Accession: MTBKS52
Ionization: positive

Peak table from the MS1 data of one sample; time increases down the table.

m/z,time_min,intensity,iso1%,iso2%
113.966,1.04,1.3e1,-,-
470.963,1.04,1.2e1,-,-
222.940,1.04,9.1e0,-,-
495.005,1.05,3.1e1,-,-
131.053,1.05,7.5e0,-,-
335.064,1.06,1.4e1,-,-
174.890,1.06,1.0e1,-,-
258.117,1.06,6.1e0,-,-
398.049,1.07,8.1e0,-,-
494.008,1.08,1.9e1,-,-
105.109,1.08,1.1e1,-,-
115.036,1.08,9.1e0,-,-
189.040,1.09,1.7e1,-,-
205.950,1.10,2.8e1,-,-
276.119,1.12,5.1e0,-,-
495.014,1.12,3.0e1,-,-
264.018,1.12,2.2e1,-,-
349.996,1.12,1.5e1,-,-
177.962,1.12,1.1e1,-,-
531.066,1.13,3.0e1,-,-
184.068,1.14,8.1e0,-,-
158.967,1.15,1.3e1,-,-
169.015,1.16,2.0e1,-,-
247.966,1.17,6.1e0,-,-
362.996,1.18,3.1e1,-,-
139.040,1.18,2.5e1,-,-
148.063,1.19,4.8e1,-,-
128.954,1.19,2.0e1,-,-
325.043,1.20,3.0e1,-,-
113.023,1.20,8.4e0,-,-
276.111,1.20,6.2e0,-,-
106.046,1.21,7.5e0,-,-
307.079,1.22,1.2e1,-,-
325.122,1.23,8.1e0,-,-
397.037,1.23,2.2e1,-,-
247.043,1.23,1.6e1,-,-
441.037,1.23,6.1e0,-,-
113.962,1.24,2.1e1,-,-
277.101,1.26,3.4e1,-,-
128.950,1.26,2.4e1,-,-
111.031,1.26,1.0e1,-,-
169.984,1.27,1.4e1,-,-
576.096,1.27,9.1e0,-,-
145.930,1.27,7.7e0,-,-
334.971,1.27,5.8e0,-,-
152.057,1.28,3.8e1,-,-
130.969,1.28,1.7e1,-,-
143.960,1.28,1.4e1,-,-
306.003,1.30,2.0e1,-,-
406.980,1.30,7.4e0,-,-
157.011,1.31,2.4e1,-,-
101.022,1.31,1.5e1,-,-
161.094,1.32,3.6e1,-,-
115.038,1.32,1.8e1,-,-
147.079,1.32,1.8e1,-,-
175.117,1.32,6.1e0,-,-
124.041,1.34,2.2e1,-,-
275.987,1.35,3.6e1,-,-
143.034,1.35,1.4e1,-,-
145.925,1.35,1.0e1,-,-
107.956,1.35,5.8e0,-,-
125.029,1.35,5.1e0,-,-
169.015,1.37,1.7e1,-,-
104.107,1.38,3.0e1,-,-
128.952,1.38,2.9e1,-,-
365.103,1.39,2.2e1,-,-
175.023,1.40,1.0e1,-,-
114.977,1.40,8.1e0,-,-
134.040,1.40,1.6e1,-,-
104.053,1.41,4.2e1,-,-
143.957,1.41,1.7e1,-,-
229.166,1.41,6.1e0,-,-
101.024,1.41,6.1e0,-,-
604.058,1.42,7.1e0,-,-
127.041,1.43,1.5e1,-,-
283.945,1.43,6.1e0,-,-
275.994,1.44,2.4e1,-,-
364.063,1.44,1.1e1,-,-
135.949,1.44,8.1e0,-,-
115.042,1.45,9.1e0,-,-
453.971,1.45,8.6e0,-,-
320.144,1.46,1.6e1,-,-
601.054,1.46,8.1e0,-,-
118.939,1.48,6.1e0,-,-
130.966,1.49,2.7e1,-,-
113.962,1.49,2.6e1,-,-
462.978,1.49,1.1e1,-,-
213.961,1.49,9.4e0,-,-
107.953,1.49,6.1e0,-,-
113.022,1.51,2.3e1,-,-
125.026,1.51,2.1e1,-,-
588.058,1.51,1.2e1,-,-
449.969,1.52,3.2e1,-,-
104.107,1.52,2.2e1,-,-
463.984,1.52,1.0e1,-,-
135.942,1.52,7.7e0,-,-
187.026,1.52,7.1e0,-,-
450.985,1.53,1.9e1,-,-
147.029,1.54,1.3e1,-,-
128.950,1.55,2.9e1,-,-
